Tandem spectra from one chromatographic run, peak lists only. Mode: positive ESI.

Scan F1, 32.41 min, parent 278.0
276.1 (47%); 278.1 (100%).

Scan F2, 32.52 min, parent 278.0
276.2 (15%); 278.2 (100%).

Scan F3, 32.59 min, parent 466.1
465.3 (100%); 466.0 (82%).

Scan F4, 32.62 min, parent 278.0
276.1 (35%); 276.3 (3%); 278.0 (2%); 278.2 (100%).

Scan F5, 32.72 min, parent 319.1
316.3 (17%); 317.1 (8%); 319.1 (100%).

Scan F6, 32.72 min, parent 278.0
276.3 (57%); 278.3 (100%).

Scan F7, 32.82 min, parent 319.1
315.0 (19%); 319.1 (100%).

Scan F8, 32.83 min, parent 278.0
276.3 (49%); 278.1 (100%); 278.3 (4%).

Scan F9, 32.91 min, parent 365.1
326.9 (29%); 363.2 (46%); 365.1 (100%); 365.4 (8%).

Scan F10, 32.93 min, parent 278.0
276.2 (100%); 277.9 (57%); 278.3 (61%).

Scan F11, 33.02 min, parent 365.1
363.2 (34%); 365.1 (100%); 365.4 (12%).

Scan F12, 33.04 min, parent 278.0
276.2 (55%); 278.3 (100%).

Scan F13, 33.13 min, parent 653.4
211.0 (43%); 251.2 (47%); 283.2 (75%); 301.1 (48%); 357.1 (100%); 362.9 (46%); 371.2 (78%); 411.3 (46%); 421.1 (44%); 431.1 (50%); 513.4 (44%); 549.3 (39%); 579.2 (44%); 634.6 (41%).

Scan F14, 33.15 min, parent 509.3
199.0 (22%); 215.0 (23%); 233.0 (23%); 271.5 (26%); 277.1 (31%); 339.2 (21%); 343.2 (21%); 403.3 (26%); 435.2 (36%); 436.2 (20%); 448.2 (37%); 457.2 (28%); 491.3 (100%); 508.9 (22%).

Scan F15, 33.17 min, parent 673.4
207.0 (48%); 220.2 (39%); 223.1 (79%); 237.1 (60%); 253.0 (57%); 256.1 (37%); 303.2 (39%); 312.2 (39%); 357.1 (100%); 397.3 (40%); 400.3 (42%); 433.2 (53%); 638.2 (53%); 663.5 (50%).

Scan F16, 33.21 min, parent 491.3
152.9 (25%); 163.1 (24%); 165.2 (7%); 168.1 (62%); 168.5 (6%); 263.2 (51%); 272.9 (22%); 303.2 (18%); 304.1 (62%); 315.2 (25%); 401.8 (12%); 429.2 (29%); 473.4 (100%); 473.8 (10%).

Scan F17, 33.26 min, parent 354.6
145.3 (3%); 235.2 (4%); 293.3 (3%); 295.3 (7%); 313.3 (24%); 313.7 (3%); 318.1 (3%); 331.3 (100%); 331.6 (17%); 332.1 (4%); 335.2 (8%); 337.3 (3%); 354.4 (38%); 354.8 (4%).

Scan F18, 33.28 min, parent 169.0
109.3 (100%); 109.7 (17%); 110.2 (8%); 111.3 (3%); 123.2 (17%); 123.6 (5%); 124.5 (4%); 141.1 (7%); 141.5 (4%); 150.2 (6%); 151.1 (33%); 151.5 (8%); 152.0 (3%); 169.2 (5%).

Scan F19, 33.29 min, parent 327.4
137.2 (12%); 189.2 (9%); 247.3 (8%); 249.0 (9%); 250.9 (9%); 253.1 (12%); 267.2 (11%); 271.2 (9%); 291.1 (9%); 303.3 (17%); 308.2 (8%); 309.2 (38%); 327.2 (100%); 327.6 (18%).

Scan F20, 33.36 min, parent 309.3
123.2 (33%); 137.2 (56%); 169.4 (16%); 178.1 (52%); 180.2 (69%); 180.6 (7%); 197.2 (33%); 221.1 (19%); 253.1 (64%); 253.5 (7%); 263.2 (8%); 290.2 (100%); 291.1 (98%); 291.5 (7%).

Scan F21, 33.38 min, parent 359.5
210.2 (1%); 241.1 (1%); 253.0 (1%); 271.1 (5%); 305.2 (1%); 312.2 (1%); 322.1 (1%); 323.3 (1%); 331.2 (7%); 332.3 (1%); 341.2 (5%); 342.2 (1%); 359.4 (100%); 359.7 (18%).

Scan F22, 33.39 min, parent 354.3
111.4 (10%); 123.4 (13%); 193.1 (8%); 220.9 (8%); 223.3 (10%); 295.1 (20%); 313.3 (25%); 331.3 (100%); 331.7 (12%); 332.4 (9%); 335.2 (31%); 335.6 (8%); 354.4 (27%); 354.7 (9%).

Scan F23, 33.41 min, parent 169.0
109.4 (100%); 109.8 (15%); 110.2 (9%); 111.3 (9%); 113.3 (3%); 123.3 (17%); 123.6 (7%); 127.2 (3%); 141.3 (6%); 149.2 (3%); 150.3 (3%); 151.1 (30%); 151.5 (4%); 169.1 (4%).

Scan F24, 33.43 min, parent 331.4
147.0 (1%); 331.3 (100%); 331.6 (16%).

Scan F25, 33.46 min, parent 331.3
128.8 (6%); 146.6 (3%); 295.2 (9%); 331.4 (100%).

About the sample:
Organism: Heteropterys umbellata
MS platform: Amazon SL (Bruker Daltonics amaZon series)
Preparation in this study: Dried plant material extracted with 80% ethanol. Phenomenex C18 Luna column (250x4.6 mm, 5 um), Bruker Amazon SL ion trap, ESI positive, MRM with diclofenac internal standard.
Material: stem bark
Method: LC-MS/MS MRM positive mode, ion trap
Extract: 80% ethanol
Dataset: Quantification and validation (MRM) of analysis - compounds isolated from Heteropterys umbellata (Malpighiaceae)
MassIVE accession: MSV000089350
